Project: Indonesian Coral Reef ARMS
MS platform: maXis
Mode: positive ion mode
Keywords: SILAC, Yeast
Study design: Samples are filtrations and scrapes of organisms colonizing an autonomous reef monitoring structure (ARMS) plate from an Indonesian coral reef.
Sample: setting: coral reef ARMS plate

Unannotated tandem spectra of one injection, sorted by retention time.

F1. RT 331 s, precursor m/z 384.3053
384.306 100
164.918 19
175.016 15
245.971 14
252.886 14
214.913 11
281.890 11
265.955 10
122.065 9
341.193 9

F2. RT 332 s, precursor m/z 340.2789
340.275 100
240.223 23
217.974 21
228.081 19
321.229 19
135.110 19
188.962 19
251.129 19
137.023 18
246.126 18

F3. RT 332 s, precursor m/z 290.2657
242.245 100
118.086 32
157.959 23
243.246 23
133.036 21
137.984 20
131.001 18
186.125 18
151.973 17
221.102 17

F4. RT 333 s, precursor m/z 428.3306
428.333 100
119.086 29
251.040 13
274.922 12
327.883 12
170.089 11
400.934 11
184.164 11
292.875 10
190.970 10

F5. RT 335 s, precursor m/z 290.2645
242.246 100
118.082 60
169.007 38
193.980 34
149.094 33
131.003 32
144.003 32
125.091 31
234.946 31
163.022 30

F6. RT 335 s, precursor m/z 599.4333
117.088 100
117.101 47
437.187 37
180.899 34
470.929 34
115.075 32
437.962 32
150.883 29
422.224 26
473.862 26

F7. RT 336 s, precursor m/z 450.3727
300.288 100
447.283 45
300.317 44
156.196 36
300.862 35
152.865 34
249.004 34
388.339 32
448.295 30
291.857 28

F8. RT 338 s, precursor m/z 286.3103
130.996 100
167.035 75
201.075 51
104.081 48
147.044 44
250.952 42
113.994 40
119.075 38
121.099 37
198.927 36

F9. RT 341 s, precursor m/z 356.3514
150.090 100
250.971 87
198.971 79
261.932 78
214.966 73
315.144 72
242.893 70
149.017 69
244.848 69
238.920 67

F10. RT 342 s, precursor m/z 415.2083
119.084 100
336.319 57
111.042 42
356.350 36
398.360 33
118.873 28
373.326 27
363.046 26
107.087 25
135.078 25

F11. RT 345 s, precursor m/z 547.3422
547.347 100
338.855 55
315.165 53
358.902 53
367.207 53
397.932 51
463.427 51
437.196 48
400.907 47
244.182 45

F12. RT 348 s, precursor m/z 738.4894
438.192 100
437.186 95
440.206 38
421.267 34
306.173 31
517.335 27
474.880 25
642.822 25
551.957 24
254.134 24

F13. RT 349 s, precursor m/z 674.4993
117.090 100
115.072 45
407.328 35
99.086 35
101.099 34
544.985 34
502.509 32
470.977 28
429.197 27
439.046 27

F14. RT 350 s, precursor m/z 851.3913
437.192 100
438.197 18
439.195 11
719.806 8
437.976 8
227.064 8
235.130 7
654.661 7
414.506 7
131.071 6

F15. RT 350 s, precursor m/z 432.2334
119.084 100
133.064 53
372.337 48
135.078 41
328.313 35
137.098 33
101.019 31
303.117 31
85.897 30
266.286 29

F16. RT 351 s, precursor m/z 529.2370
437.191 100
438.195 27
439.196 10
187.134 5
480.868 4
122.073 4
309.138 4
313.165 4
328.032 4
223.128 3

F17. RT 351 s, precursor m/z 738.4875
437.192 100
438.193 39
384.301 10
695.415 10
453.173 9
440.228 9
159.067 8
629.800 8
580.688 8
323.148 7

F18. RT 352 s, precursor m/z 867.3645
453.171 100
758.662 28
262.886 25
349.165 25
421.261 24
503.220 23
782.825 22
455.171 21
391.199 20
407.305 20

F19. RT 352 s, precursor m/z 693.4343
437.191 100
693.441 60
240.112 29
478.867 26
392.324 25
446.081 25
492.804 24
540.803 24
439.186 23
442.206 23

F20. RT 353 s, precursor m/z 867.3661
453.165 100
454.163 37
414.198 26
453.065 26
458.201 23
790.667 22
741.269 20
691.007 20
386.309 19
666.738 19

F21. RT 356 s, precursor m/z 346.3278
284.292 100
346.329 28
285.297 18
102.092 17
328.317 14
136.990 7
171.029 6
284.120 6
132.103 6
193.997 6

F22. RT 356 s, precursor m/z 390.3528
328.321 100
390.352 70
284.290 55
329.330 26
302.305 23
161.056 22
281.152 22
123.083 21
232.995 21
282.896 21

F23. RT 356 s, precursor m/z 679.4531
437.194 100
679.454 83
295.124 24
267.147 23
559.833 23
449.944 23
493.861 22
291.198 22
438.202 22
233.171 21

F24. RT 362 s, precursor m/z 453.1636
453.167 100
241.935 44
139.116 42
260.160 35
281.980 35
376.340 34
127.069 33
195.138 33
237.157 32
268.104 32

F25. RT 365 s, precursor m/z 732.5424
437.198 100
175.126 85
233.172 85
117.092 71
438.191 56
85.047 50
273.203 50
476.766 50
115.034 50
133.981 50

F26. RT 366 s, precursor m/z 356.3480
356.346 100
338.340 45
106.086 35
339.332 26
173.099 23
203.914 23
243.905 21
102.104 21
107.084 20
130.998 19

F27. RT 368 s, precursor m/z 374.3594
312.325 100
374.355 88
255.236 30
231.979 25
206.029 23
225.979 23
275.864 22
218.014 21
99.045 20
249.105 20

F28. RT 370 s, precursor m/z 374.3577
312.324 100
374.358 29
102.093 21
150.114 15
243.045 14
313.335 14
249.904 14
255.227 14
123.078 14
198.887 14

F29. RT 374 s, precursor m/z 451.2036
451.203 100
154.967 34
403.286 32
400.752 32
203.020 30
354.961 30
179.113 29
309.943 29
164.918 29
356.906 29

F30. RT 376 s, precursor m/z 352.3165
131.001 100
212.847 43
158.069 36
222.914 35
261.063 33
109.065 31
260.950 31
127.071 30
133.100 30
159.112 30

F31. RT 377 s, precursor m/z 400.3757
400.376 100
338.339 99
340.360 61
382.384 61
340.350 56
336.315 53
296.281 50
307.949 50
281.218 49
275.963 45

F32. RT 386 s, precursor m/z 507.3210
505.332 100
235.090 97
219.097 88
283.117 84
301.839 82
171.060 79
400.014 78
167.827 76
331.218 76
462.827 75

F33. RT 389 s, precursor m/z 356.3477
356.350 100
106.086 27
161.099 17
98.981 17
312.322 16
296.290 14
338.339 14
340.349 13
339.343 12
271.133 10

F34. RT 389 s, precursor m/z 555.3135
289.151 100
290.156 38
233.088 29
286.306 15
177.026 12
287.310 10
388.889 8
307.164 8
291.194 7
86.066 7

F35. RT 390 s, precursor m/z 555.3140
289.152 100
286.309 66
233.089 60
287.317 23
235.102 21
307.154 21
226.174 17
370.900 17
153.129 17
489.170 16

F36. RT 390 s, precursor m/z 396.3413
396.339 100
338.341 13
296.286 11
107.087 8
286.176 8
263.910 7
286.290 7
133.066 7
393.193 7
259.983 7

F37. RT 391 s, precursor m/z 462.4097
356.349 100
462.416 54
400.375 36
223.053 17
402.239 16
190.146 15
340.920 15
140.115 14
293.158 14
298.921 14

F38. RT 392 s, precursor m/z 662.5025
396.342 100
397.341 27
443.478 23
496.265 21
606.277 20
263.122 19
300.009 19
266.103 18
508.003 18
151.106 17

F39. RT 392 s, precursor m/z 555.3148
286.309 100
552.348 31
235.130 30
291.127 28
312.186 28
227.110 27
235.102 26
413.052 25
449.237 25
472.083 25

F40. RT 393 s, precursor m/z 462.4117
356.345 100
462.411 77
273.808 41
143.970 35
251.123 35
343.889 35
109.065 34
132.105 34
215.088 31
349.213 30

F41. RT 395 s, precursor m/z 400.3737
338.340 100
400.376 94
296.291 42
339.340 30
340.346 28
283.262 24
294.310 16
382.365 16
345.129 14
266.025 13

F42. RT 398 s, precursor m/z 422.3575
422.357 100
140.135 27
293.880 22
294.197 20
113.060 19
294.942 18
251.119 18
213.988 18
135.112 17
248.191 17

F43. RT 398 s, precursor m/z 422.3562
422.360 100
137.137 14
149.024 14
195.054 14
318.193 14
155.098 13
244.960 13
287.923 13
192.133 13
311.209 13

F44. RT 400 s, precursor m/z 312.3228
131.001 100
294.307 66
255.208 65
154.892 62
227.148 60
99.096 58
97.101 57
135.041 57
150.090 55
108.047 52

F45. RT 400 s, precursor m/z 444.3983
444.404 100
382.365 51
338.342 38
383.369 29
419.167 21
146.117 17
325.897 17
132.100 16
312.887 16
241.103 15

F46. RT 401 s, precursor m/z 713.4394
713.446 100
351.168 18
445.723 18
557.677 17
562.765 17
615.412 17
357.139 16
513.071 16
534.953 16
164.918 16

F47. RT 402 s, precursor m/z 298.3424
298.343 100
186.219 56
139.048 23
158.188 21
159.989 20
189.787 19
247.120 19
184.105 18
146.079 18
180.108 18

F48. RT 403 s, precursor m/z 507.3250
507.331 100
505.332 46
270.309 25
302.930 23
298.866 23
223.089 22
505.301 22
435.920 21
462.117 21
155.103 21

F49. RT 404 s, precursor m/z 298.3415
109.101 100
298.343 56
158.189 54
78.875 44
266.997 41
118.100 39
216.943 39
131.001 38
193.105 38
213.076 36

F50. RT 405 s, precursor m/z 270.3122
130.998 100
105.078 34
184.105 31
171.099 30
111.042 28
257.065 27
185.124 26
98.971 26
130.073 26
197.083 26

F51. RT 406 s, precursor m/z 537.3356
537.338 100
123.038 56
356.932 39
416.823 37
207.087 36
223.092 36
362.242 34
123.076 33
270.322 33
292.184 33

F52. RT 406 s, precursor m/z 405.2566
405.259 100
283.259 49
340.359 40
133.062 33
403.245 32
293.139 28
403.215 26
284.264 25
341.358 23
188.069 21

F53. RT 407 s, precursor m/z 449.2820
449.289 100
447.293 55
248.107 32
215.091 29
424.932 28
384.362 28
330.712 27
447.237 27
356.906 26
367.111 26

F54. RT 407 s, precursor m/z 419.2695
331.264 100
283.124 92
135.008 91
395.209 83
261.137 80
318.275 80
238.106 74
358.250 73
216.952 71
357.241 70

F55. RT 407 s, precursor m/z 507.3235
507.325 100
250.168 52
323.069 51
338.122 49
207.024 48
82.969 41
251.127 39
333.171 39
334.269 39
271.117 38

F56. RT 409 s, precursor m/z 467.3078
467.309 100
464.310 38
381.100 29
389.076 22
327.059 21
264.127 21
263.119 20
379.242 20
117.998 20
375.167 19

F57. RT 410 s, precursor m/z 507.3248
507.328 100
505.344 40
189.085 25
365.142 25
123.113 24
233.104 24
249.092 24
167.067 23
255.933 23
398.190 23

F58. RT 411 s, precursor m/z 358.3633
358.364 100
340.349 37
133.096 25
179.996 25
356.349 24
102.943 21
111.080 20
149.022 20
249.951 20
295.117 19

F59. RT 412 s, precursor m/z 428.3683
309.278 100
311.295 69
310.285 54
288.768 34
324.317 28
233.132 28
277.092 28
196.093 25
177.156 24
380.254 24

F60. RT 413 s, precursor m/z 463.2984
463.299 100
219.109 45
461.231 41
199.016 40
372.162 39
249.143 35
337.190 33
338.921 33
391.805 33
243.952 32

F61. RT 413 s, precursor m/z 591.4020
591.406 100
345.175 30
463.230 27
412.660 25
472.265 24
295.151 22
335.226 22
291.232 21
420.215 21
440.240 21

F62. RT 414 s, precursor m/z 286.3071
284.328 100
234.084 19
123.111 17
204.970 17
232.965 16
284.206 16
228.027 16
186.954 16
199.055 15
126.995 15

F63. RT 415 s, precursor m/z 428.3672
309.276 100
310.279 36
311.286 34
224.026 22
324.318 21
159.094 18
222.902 17
353.926 17
164.918 17
209.085 17

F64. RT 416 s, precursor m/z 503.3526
503.354 100
295.137 23
501.364 20
253.176 20
335.047 19
165.087 18
396.669 18
239.120 18
122.064 18
123.078 18

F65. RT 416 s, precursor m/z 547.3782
547.378 100
291.229 47
235.209 37
363.224 37
295.986 36
294.949 34
455.130 34
477.178 33
280.184 29
444.807 29

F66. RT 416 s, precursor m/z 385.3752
324.320 100
270.095 30
196.985 24
325.337 22
238.966 21
271.219 19
198.978 18
263.086 18
100.075 17
370.264 16

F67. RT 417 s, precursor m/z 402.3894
340.352 100
402.390 77
283.261 41
341.361 30
229.970 24
345.211 22
174.119 21
167.041 20
197.150 20
275.853 20

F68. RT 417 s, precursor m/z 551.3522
551.349 100
549.303 38
211.096 27
207.093 24
192.066 21
269.108 20
506.183 20
506.340 20
149.004 19
337.145 19

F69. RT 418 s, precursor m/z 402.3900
402.393 100
340.354 92
341.358 30
346.222 19
193.091 18
165.128 18
242.899 18
267.955 17
315.360 17
277.947 17

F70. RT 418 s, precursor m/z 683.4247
152.082 100
447.402 95
383.241 91
545.162 88
249.178 82
314.177 82
321.151 82
424.379 82
221.147 81
350.897 79

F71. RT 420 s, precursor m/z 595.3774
595.386 100
301.134 30
456.801 23
317.222 21
419.245 21
277.138 20
373.204 20
365.196 19
485.774 19
281.272 18

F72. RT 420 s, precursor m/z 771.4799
135.006 100
193.044 94
558.191 91
419.179 89
243.927 83
271.144 83
360.219 83
768.253 83
443.328 81
420.175 79

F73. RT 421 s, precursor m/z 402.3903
340.355 100
402.391 90
341.362 27
342.358 9
384.383 8
123.045 7
179.918 7
146.118 7
132.096 6
306.916 6

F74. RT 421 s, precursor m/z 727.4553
727.456 100
301.134 37
277.012 32
459.685 29
123.045 26
548.261 26
405.182 25
414.263 23
450.248 22
238.108 21

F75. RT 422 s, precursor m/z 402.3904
340.354 100
402.393 96
341.358 37
385.388 17
384.386 17
150.111 12
99.138 11
102.086 9
386.389 9
273.107 9

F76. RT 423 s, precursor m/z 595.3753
595.377 100
353.171 13
319.220 10
515.428 10
186.182 10
155.014 9
276.201 9
415.382 9
137.095 9
321.227 9

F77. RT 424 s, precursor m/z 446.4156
446.419 100
384.382 60
137.098 45
301.138 28
385.388 24
195.141 24
157.005 23
191.105 22
353.144 22
109.103 20

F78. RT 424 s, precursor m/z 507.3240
507.327 100
505.334 17
270.316 12
223.141 10
418.301 9
358.024 9
200.200 8
310.911 8
300.924 8
232.142 8

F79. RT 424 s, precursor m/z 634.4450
291.228 100
133.084 94
177.107 89
353.198 77
441.017 76
321.240 65
335.259 65
475.818 65
271.320 64
456.767 64

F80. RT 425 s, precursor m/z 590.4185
133.083 100
403.221 62
124.074 57
247.200 57
167.106 55
226.179 51
356.394 49
177.113 47
319.163 47
134.089 44

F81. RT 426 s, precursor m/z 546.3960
133.085 100
270.312 94
247.200 64
121.064 59
493.210 40
177.123 39
475.192 33
149.094 32
119.044 30
209.111 30

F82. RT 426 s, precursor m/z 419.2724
419.274 100
417.295 20
311.300 17
275.896 17
371.214 16
204.096 16
241.118 16
253.873 15
140.917 14
216.087 14

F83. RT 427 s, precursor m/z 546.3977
247.203 100
70.031 70
288.899 67
109.100 60
120.089 59
301.156 57
424.997 57
121.064 54
133.084 54
368.194 53

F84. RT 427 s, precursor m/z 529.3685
275.090 100
165.093 97
103.058 95
155.066 89
358.920 84
199.024 82
275.173 82
510.257 80
235.132 77
251.090 75

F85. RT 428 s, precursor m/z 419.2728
419.276 100
417.289 14
171.068 13
293.126 12
333.157 10
275.058 8
359.249 8
242.951 8
123.043 7
389.112 7

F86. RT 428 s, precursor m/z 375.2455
312.291 100
319.188 77
375.250 77
182.959 63
222.908 59
259.977 59
311.294 56
185.092 54
161.898 52
245.110 52

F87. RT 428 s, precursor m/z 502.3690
200.199 100
247.200 29
322.869 17
353.317 17
123.041 16
291.234 16
394.904 16
228.235 15
163.073 15
182.787 14

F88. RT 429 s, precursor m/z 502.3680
200.199 100
502.373 34
201.204 32
121.063 17
157.887 15
115.921 14
261.121 14
438.235 12
154.151 12
111.043 12

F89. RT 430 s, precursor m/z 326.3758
326.375 100
186.221 40
105.070 20
109.103 17
112.026 17
44.952 16
235.143 16
155.076 16
286.140 15
234.969 15

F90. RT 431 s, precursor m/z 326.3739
326.376 100
186.221 32
286.306 20
187.228 16
184.201 10
198.968 10
139.076 9
153.021 9
179.857 9
184.221 9

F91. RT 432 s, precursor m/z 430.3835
311.291 100
312.300 18
313.296 13
108.084 8
205.096 7
211.091 7
211.895 7
164.127 7
277.137 7
280.028 7

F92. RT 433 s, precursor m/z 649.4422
649.439 100
156.941 42
260.183 35
337.150 35
157.078 33
266.143 32
420.322 32
270.319 32
525.267 32
318.201 30

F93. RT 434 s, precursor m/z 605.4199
605.421 100
413.927 42
126.164 40
301.133 38
337.164 37
287.110 36
241.017 36
603.351 36
106.957 34
367.192 34

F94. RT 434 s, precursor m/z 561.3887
561.395 100
559.325 32
324.233 25
137.060 23
251.098 22
266.140 22
366.990 22
508.372 22
293.164 21
167.103 21

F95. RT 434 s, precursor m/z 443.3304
443.337 100
443.332 62
331.219 60
215.115 43
251.985 40
429.252 39
201.065 38
310.287 37
147.082 35
357.230 34

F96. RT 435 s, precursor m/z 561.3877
561.394 100
291.229 22
293.173 21
375.217 16
137.135 15
338.693 15
209.114 14
249.098 14
277.181 14
428.254 14

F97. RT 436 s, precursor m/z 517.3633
517.367 100
149.060 10
403.013 9
107.052 9
115.076 9
240.226 9
187.144 9
384.882 9
298.869 9
147.082 8

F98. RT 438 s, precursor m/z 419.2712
361.206 100
187.066 92
121.063 83
359.200 83
102.052 79
361.282 79
235.127 78
309.208 78
315.229 76
417.281 75

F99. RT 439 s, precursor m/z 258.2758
131.000 100
111.078 56
198.121 56
171.029 46
127.037 45
121.035 44
149.019 43
198.912 43
167.021 42
221.128 41

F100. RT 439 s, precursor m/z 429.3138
429.316 100
312.297 22
311.297 17
317.118 13
153.084 13
135.121 12
170.194 11
313.112 11
141.062 11
237.169 11

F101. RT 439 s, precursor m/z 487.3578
487.358 100
135.119 50
191.033 47
431.352 47
235.078 46
260.099 43
203.116 42
419.191 41
367.210 40
303.952 38

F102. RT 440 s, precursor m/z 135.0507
121.088 100
106.066 69
120.077 42
110.063 34
122.084 29
94.066 27

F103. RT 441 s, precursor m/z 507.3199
507.324 100
505.343 64
329.171 61
297.158 56
140.082 55
211.101 54
505.329 53
277.111 51
279.109 51
294.176 49

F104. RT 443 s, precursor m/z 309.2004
132.005 100
149.099 88
139.130 80
200.152 80
186.973 78
98.973 76
157.085 76
229.129 76
230.979 76
111.038 71

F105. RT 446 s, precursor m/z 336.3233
224.126 100
113.059 56
334.320 35
111.079 31
189.921 30
210.017 30
109.099 29
107.089 29
133.106 29
123.083 28

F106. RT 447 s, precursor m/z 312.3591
312.359 100
109.065 12
166.032 12
196.054 10
108.037 10
218.138 9
202.941 9
97.066 9
159.992 9
193.166 8

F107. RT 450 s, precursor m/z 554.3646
301.151 100
247.239 86
157.105 83
465.768 83
551.355 83
223.098 81
169.087 77
291.184 74
123.080 73
552.355 73

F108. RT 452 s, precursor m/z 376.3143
374.302 100
376.315 85
345.896 22
171.063 20
182.031 20
224.107 18
251.141 18
373.223 17
303.141 16
291.223 16

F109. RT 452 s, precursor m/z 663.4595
551.326 100
435.351 92
393.347 85
447.124 81
661.361 81
158.964 79
229.120 79
282.900 79
412.887 76
335.244 73

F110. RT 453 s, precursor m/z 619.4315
376.310 100
385.692 87
337.724 81
168.137 76
141.095 74
393.332 71
603.361 71
177.124 69
226.944 69
237.075 69

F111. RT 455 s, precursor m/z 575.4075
347.156 100
230.043 85
311.298 84
363.142 82
191.083 80
125.018 77
321.169 77
376.321 77
221.114 74
331.716 72

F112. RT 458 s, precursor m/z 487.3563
487.360 100
385.317 17
220.106 14
485.362 14
242.118 13
236.236 13
407.257 13
193.128 12
359.253 12
376.314 12

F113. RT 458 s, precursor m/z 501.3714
501.366 100
447.272 38
346.245 33
367.990 33
433.340 33
109.084 32
275.147 32
390.896 32
245.122 31
125.129 31

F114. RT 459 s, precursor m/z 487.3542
487.354 100
423.244 26
485.326 23
347.260 20
309.208 19
196.084 18
463.225 17
152.155 15
461.112 15
193.127 15

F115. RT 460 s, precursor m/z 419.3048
393.717 100
359.881 80
135.031 73
145.130 73
419.301 73
121.033 72
191.113 72
209.082 70
232.915 70
237.136 70

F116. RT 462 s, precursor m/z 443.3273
443.332 100
295.164 36
406.746 35
299.237 34
122.099 32
109.100 30
255.172 30
331.196 30
213.157 29
255.217 29

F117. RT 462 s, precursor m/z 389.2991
262.173 100
389.298 28
276.195 25
296.326 23
121.066 19
380.164 19
337.061 19
294.150 18
163.101 18
384.874 18

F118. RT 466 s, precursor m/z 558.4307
256.261 100
558.438 89
413.296 28
175.132 23
395.312 20
517.315 20
195.107 20
257.266 20
283.134 19
379.967 19
